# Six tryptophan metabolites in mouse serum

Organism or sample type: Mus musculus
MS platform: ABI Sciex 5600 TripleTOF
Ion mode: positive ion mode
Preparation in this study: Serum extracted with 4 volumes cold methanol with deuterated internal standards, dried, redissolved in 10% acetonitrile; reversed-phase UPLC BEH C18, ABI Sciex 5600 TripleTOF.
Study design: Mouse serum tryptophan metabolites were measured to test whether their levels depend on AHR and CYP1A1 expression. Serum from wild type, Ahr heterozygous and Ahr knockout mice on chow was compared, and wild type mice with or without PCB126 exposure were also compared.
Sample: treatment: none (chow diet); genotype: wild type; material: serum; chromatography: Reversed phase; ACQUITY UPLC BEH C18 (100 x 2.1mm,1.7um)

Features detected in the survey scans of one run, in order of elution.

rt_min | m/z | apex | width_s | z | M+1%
8.25 | 929.0655 | 2.7e2 | 21 | 2 | 122
8.25 | 851.5178 | 2.4e2 | 21 | - | -
8.25 | 874.1438 | 2.3e2 | 13 | - | -
8.25 | 917.9582 | 1.8e2 | 18 | - | -
8.29 | 227.1263 | 1.3e3 | 10 | - | -
8.29 | 523.3047 | 1.3e3 | 10 | 1 | 30
8.29 | 405.2428 | 8.0e2 | 13 | - | -
8.29 | 367.0205 | 7.9e2 | 16 | - | -
8.29 | 323.0565 | 6.9e2 | 16 | - | -
8.29 | 416.9945 | 6.4e2 | 16 | 1 | 37
8.29 | 985.4113 | 6.2e2 | 18 | - | -
8.29 | 982.5972 | 6.1e2 | 18 | - | -
8.29 | 245.1371 | 6.0e2 | 8 | - | -
8.29 | 918.5650 | 6.0e2 | 23 | - | -
8.29 | 940.5704 | 5.5e2 | 26 | - | -
8.29 | 940.9841 | 5.5e2 | 13 | - | -
8.29 | 896.3535 | 5.5e2 | 10 | - | -
8.29 | 985.0052 | 5.3e2 | 16 | 1 | 48
8.29 | 873.9354 | 4.9e2 | 18 | - | -
8.29 | 963.3980 | 4.8e2 | 18 | - | -
8.29 | 896.5537 | 4.6e2 | 21 | - | -
8.29 | 976.5946 | 4.6e2 | 26 | - | -
8.29 | 984.6017 | 4.5e2 | 21 | - | -
8.29 | 962.7911 | 4.5e2 | 16 | - | -
8.29 | 934.5623 | 4.4e2 | 31 | - | -
8.29 | 962.5855 | 4.4e2 | 21 | - | -
8.29 | 962.9931 | 4.4e2 | 18 | - | -
8.29 | 351.0148 | 4.3e2 | 8 | - | -
8.29 | 985.8159 | 4.2e2 | 26 | - | -
8.29 | 984.8045 | 4.2e2 | 28 | - | -
8.29 | 945.5713 | 3.9e2 | 36 | - | -
8.29 | 918.1673 | 3.8e2 | 16 | - | -
8.29 | 641.3684 | 3.6e2 | 10 | - | -
8.29 | 970.5892 | 3.5e2 | 31 | - | -
8.29 | 496.2685 | 3.5e2 | 31 | - | -
8.29 | 998.1054 | 3.1e2 | 21 | 2 | 125
8.29 | 896.1504 | 3.1e2 | 16 | - | -
8.29 | 993.6148 | 3.0e2 | 23 | - | -
8.29 | 965.7922 | 2.7e2 | 16 | - | -
8.29 | 965.4048 | 2.6e2 | 21 | - | -
